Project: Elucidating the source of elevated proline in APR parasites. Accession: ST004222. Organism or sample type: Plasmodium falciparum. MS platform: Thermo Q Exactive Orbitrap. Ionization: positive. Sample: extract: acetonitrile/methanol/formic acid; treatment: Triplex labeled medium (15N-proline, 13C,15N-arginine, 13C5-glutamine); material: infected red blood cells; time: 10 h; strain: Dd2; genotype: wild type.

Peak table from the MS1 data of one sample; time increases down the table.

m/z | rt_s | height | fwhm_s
658.207 | 162 | 9.7e5 | 15
617.234 | 162 | 4.1e5 | 13
138.996 | 162 | 3.0e5 | 6
601.151 | 162 | 1.8e5 | 5
620.167 | 162 | 3.8e5 | 9
70.240 | 162 | 2.3e5 | 1
120.026 | 162 | 2.0e5 | 6
648.167 | 163 | 1.0e6 | 18
74.463 | 163 | 5.3e5 | 4
646.150 | 163 | 4.0e5 | 14
681.165 | 163 | 3.5e5 | 15
108.518 | 163 | 2.0e5 | 1
686.143 | 163 | 6.1e5 | 15
647.159 | 163 | 3.1e5 | 17
557.160 | 163 | 2.6e5 | 3
159.031 | 163 | 2.4e5 | 5
112.018 | 163 | 3.7e5 | 2
77.038 | 163 | 2.5e5 | 2
99.512 | 163 | 2.2e5 | 3
72.682 | 163 | 1.8e5 | 4
110.522 | 163 | 2.1e5 | 2
109.023 | 163 | 1.9e5 | 3
98.512 | 164 | 1.3e6 | 7
131.930 | 164 | 1.2e6 | 3
141.959 | 164 | 8.2e5 | 5
706.075 | 164 | 7.0e5 | 4
154.991 | 164 | 5.6e5 | 5
213.983 | 164 | 5.5e5 | 4
113.964 | 164 | 5.1e5 | 3
138.996 | 164 | 5.1e5 | 3
149.941 | 164 | 3.8e5 | 3
133.927 | 164 | 3.4e5 | 3
89.507 | 164 | 2.9e5 | 3
215.980 | 164 | 2.4e5 | 2
190.967 | 164 | 2.0e5 | 3
170.961 | 164 | 2.0e5 | 3
159.969 | 164 | 3.9e5 | 11
205.928 | 164 | 3.0e5 | 4
74.352 | 165 | 1.2e6 | 3
74.351 | 165 | 3.7e5 | 3
